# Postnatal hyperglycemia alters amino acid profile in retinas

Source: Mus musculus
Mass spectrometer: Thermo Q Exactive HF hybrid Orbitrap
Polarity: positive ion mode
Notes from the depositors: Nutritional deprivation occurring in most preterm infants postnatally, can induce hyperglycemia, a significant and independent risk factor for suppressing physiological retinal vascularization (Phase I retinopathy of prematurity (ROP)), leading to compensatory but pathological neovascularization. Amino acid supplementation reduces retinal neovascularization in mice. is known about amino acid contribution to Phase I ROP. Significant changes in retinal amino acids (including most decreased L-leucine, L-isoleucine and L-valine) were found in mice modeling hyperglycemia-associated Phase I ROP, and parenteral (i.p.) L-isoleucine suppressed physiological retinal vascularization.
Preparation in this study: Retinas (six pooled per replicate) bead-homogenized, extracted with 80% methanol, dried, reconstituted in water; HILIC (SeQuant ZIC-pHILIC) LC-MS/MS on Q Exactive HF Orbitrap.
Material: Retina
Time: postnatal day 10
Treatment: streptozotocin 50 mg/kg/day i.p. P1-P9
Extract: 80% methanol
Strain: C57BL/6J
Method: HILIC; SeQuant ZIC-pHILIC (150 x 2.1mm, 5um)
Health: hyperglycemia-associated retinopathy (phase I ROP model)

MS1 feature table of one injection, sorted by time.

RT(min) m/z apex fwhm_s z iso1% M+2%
16.95 383.129 3.0e6 14 1 13 3
16.97 189.159 9.2e6 21 1 9 -
16.99 367.134 7.6e6 14 1 13 2
16.99 304.066 1.4e6 14 1 10 2
16.99 339.103 5.2e5 14 1 14 -
17.02 322.076 2.7e7 14 1 12 2
17.02 660.173 5.9e5 13 1 25 6
17.04 665.128 5.5e6 14 1 23 6
17.06 344.058 1.0e7 18 1 12 -
17.06 100.112 2.8e6 48 - - -
17.08 360.032 5.2e5 19 1 12 2
17.61 133.097 5.3e6 26 1 5 -
17.61 116.071 3.0e6 26 1 5 -
17.61 115.087 7.0e5 26 1 4 -
18.00 189.134 8.3e5 22 1 6 -
18.09 161.128 3.1e6 25 1 6 -
18.23 137.071 3.0e6 29 1 7 -
18.35 246.181 1.5e7 22 1 12 -
18.35 123.594 1.0e6 22 - - -
18.49 128.954 1.1e6 106 - - -
19.15 169.094 3.5e6 28 1 4 -
19.15 191.076 1.2e6 35 1 5 -
19.17 147.113 4.8e7 24 1 7 -
19.17 130.086 1.2e7 24 1 6 -
19.17 191.102 1.3e6 23 1 6 -
19.17 358.200 7.9e5 27 1 13 4
19.17 293.218 5.3e5 17 1 14 -
19.20 84.081 4.1e6 25 1 5 -
19.22 155.127 2.8e6 24 - - -
20.17 175.119 4.7e7 32 1 7 -
20.17 197.101 1.1e6 25 1 4 -
20.17 176.116 6.6e5 31 1 5 -
20.24 185.127 8.9e6 31 - - -
20.67 189.134 2.4e6 25 1 6 -
24.48 105.043 7.5e5 32 - - -
24.55 128.953 3.7e7 22 1 1 1
24.55 168.946 7.5e6 22 1 1 1
24.55 234.917 4.2e6 19 1 2 1
24.55 106.972 1.7e6 25 1 1 -
24.55 296.918 1.7e6 19 1 3 1
24.55 274.910 1.5e6 21 1 2 2
24.55 318.900 9.5e5 21 1 3 2
24.55 380.900 8.0e5 18 1 4 3
24.55 358.918 6.6e5 17 1 4 3
24.55 340.881 5.5e5 24 1 4 -
24.57 274.935 8.5e5 19 1 4 2
24.90 184.920 5.2e5 14 - - -
24.92 144.927 2.7e6 17 1 1 6
25.02 78.956 1.5e6 29 - - -
25.21 160.901 3.4e6 46 1 1 1
25.36 176.875 4.2e7 25 1 1 23
25.36 94.930 3.1e7 30 - - -
25.36 96.928 5.0e6 32 - - -
25.36 276.831 3.2e6 24 - - -
25.36 338.831 2.4e6 24 - - -
25.36 232.841 2.4e6 24 - - -
25.36 138.919 2.1e6 29 - - -
25.36 376.787 1.9e6 21 1 3 -
25.36 278.829 8.3e5 22 - - -
25.36 476.744 6.8e5 20 - - -
25.36 538.744 6.8e5 20 1 5 -
25.36 316.785 6.7e5 21 1 2 14
25.36 234.839 6.4e5 22 - - -
25.36 238.875 5.9e5 25 1 2 22
25.42 79.990 1.1e6 29 1 2 -
25.44 250.051 1.0e6 48 - - -
25.44 340.829 6.5e5 22 - - -
25.46 314.787 2.1e6 21 1 2 -
25.46 438.788 1.2e6 20 1 4 -
25.46 378.785 7.0e5 20 1 4 -
25.46 180.871 6.7e5 25 - - -
25.46 638.701 5.8e5 19 1 7 50
26.17 144.927 9.9e5 44 - - -
